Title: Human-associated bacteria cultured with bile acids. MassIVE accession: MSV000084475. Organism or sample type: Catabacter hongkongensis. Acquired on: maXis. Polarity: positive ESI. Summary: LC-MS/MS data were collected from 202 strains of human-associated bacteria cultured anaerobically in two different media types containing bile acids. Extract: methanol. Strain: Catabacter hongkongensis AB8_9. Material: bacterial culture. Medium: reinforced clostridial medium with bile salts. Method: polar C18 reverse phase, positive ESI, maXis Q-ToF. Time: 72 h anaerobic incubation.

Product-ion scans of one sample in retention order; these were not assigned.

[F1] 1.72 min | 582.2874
# m/e	I
131.0855	9
136.0775	11
143.0536	9
155.0827	14
160.0780	8
187.1066	42
189.0889	8
204.1075	11
216.1256	10
230.1468	12
244.1295	21
248.1183	8
253.0925	13
255.1515	13
268.1310	43
269.1272	12
279.1339	10
282.1558	13
283.1410	14
287.1642	9
293.1144	16
311.0918	8
323.1296	15
333.0974	8
339.1704	17
357.1731	32
368.1805	8
396.1960	15
444.1425	8
454.2277	100
455.2345	12
497.2202	14
509.2291	12
511.2535	20
552.3043	11
582.2904	41

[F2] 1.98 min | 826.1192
# m/e	I
188.0711	36
189.0732	4
205.0974	12
622.0283	100
623.0314	13

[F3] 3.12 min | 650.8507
# m/e	I
86.0959	5
120.0798	4
136.0764	4
155.0827	3
173.1288	9
183.1502	7
201.1237	27
202.1283	7
213.0859	8
230.1138	100
231.1162	9
235.1428	4
244.1270	5
245.1275	4
252.1367	7
255.1706	4
300.1924	20
301.1982	7
337.2242	22
338.2259	6
365.2181	14
366.2205	7
399.2053	4
463.2608	6
581.3424	3
594.3246	15
595.3300	5
609.3352	8
610.3454	3

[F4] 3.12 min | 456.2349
# m/e	I
86.0969	4
119.0495	6
120.0805	6
136.0379	4
136.0754	100
137.0795	9
155.0820	4
217.1310	5
219.1534	3
235.1449	45
236.1423	5
292.1286	4
325.1705	5
344.1842	3
381.1542	3
383.2335	11
386.1358	3
393.1842	3
405.2137	6
407.2196	5
411.1690	3
439.1960	5

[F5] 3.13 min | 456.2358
# m/e	I
110.0687	3
119.0474	3
120.0792	4
129.1003	4
136.0758	100
137.0791	9
199.1101	4
217.1353	3
229.1555	9
235.1452	33
236.1497	10
263.1396	5
264.1414	5
286.1862	5
292.1277	8
383.2247	10
384.2314	4
405.2149	6
406.1979	3
439.1996	7
440.2009	7

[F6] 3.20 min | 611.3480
# m/e	I
84.0454	5
86.0961	18
101.0695	3
120.0820	16
129.1030	4
136.0742	4
148.0592	6
171.1509	3
197.1262	13
209.0930	6
217.1323	4
229.1528	3
233.1624	4
242.1489	6
245.1134	100
246.1153	9
247.1536	3
296.1968	18
342.1821	15
343.1829	3
356.1514	5
367.2737	6
393.2536	4
395.2644	7
427.2763	3
441.2503	4
455.2704	18
470.2477	4
472.2909	8
492.3217	8
493.3257	4
555.3321	7
583.3231	24
584.3318	6

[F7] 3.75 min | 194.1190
# m/e	I
84.9580	6
94.0646	7
98.0577	5
107.0473	25
108.0521	5
121.0445	9
135.0434	100
136.0828	7
136.9351	7
149.1108	3
150.0944	5
154.9430	3
192.0975	5

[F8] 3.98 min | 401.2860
# m/e	I
112.0899	11
115.9602	16
122.9726	10
127.0843	9
136.9484	8
158.0992	8
175.0278	10
194.9330	14
195.1161	8
218.9399	14
229.1573	10
232.9962	9
240.9057	10
247.1225	10
267.9422	7
271.9898	9
288.9634	5
294.9442	13
309.0534	10
321.0170	8
334.9430	16
385.2989	11
385.8446	6
390.2086	13
397.0519	9
398.3346	11
401.2895	100

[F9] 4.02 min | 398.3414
# m/e	I
80.9458	8
83.0614	10
86.0967	6
101.0230	8
103.0428	7
119.0892	7
125.9951	9
133.0688	5
135.0440	6
140.0668	5
182.0877	5
191.0813	11
197.0141	7
197.1196	4
209.0259	4
214.8916	5
224.0854	5
238.8702	4
313.8825	4
319.1953	6
332.1866	10
334.9370	3
373.9596	6
381.9239	4
398.3390	100

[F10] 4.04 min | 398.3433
# m/e	I
98.0931	10
115.9616	8
116.9587	7
133.9689	9
207.0156	6
231.8950	5
236.9646	8
282.1783	8
292.9075	9
309.1614	8
327.9591	7
331.0104	7
343.4064	8
356.1568	6
373.9689	6
374.7904	5
376.0822	12
386.8179	10
398.3441	100

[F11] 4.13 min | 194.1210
# m/e	I
80.9486	6
82.9334	6
107.0486	44
107.0856	7
126.9713	6
129.9431	8
135.0436	100
136.0471	8
162.9006	5
166.8655	7

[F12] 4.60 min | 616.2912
# m/e	I
84.0809	32
86.0978	19
140.0663	18
145.0189	19
221.0372	27
230.9021	21
245.9235	20
247.9414	35
289.9379	24
300.1122	21
311.9438	20
322.8531	17
333.9471	20
355.2631	19
372.9503	17
385.1624	20
393.9649	33
395.9719	17
411.9798	27
413.9864	34
420.8249	20
452.8701	20
456.0006	34
462.3300	21
470.9053	21
477.1875	19
477.9825	85
493.9942	21
507.3128	20
511.1898	18
540.0121	74
551.3278	17
557.1597	33
558.0169	100
558.1661	31
559.2792	24
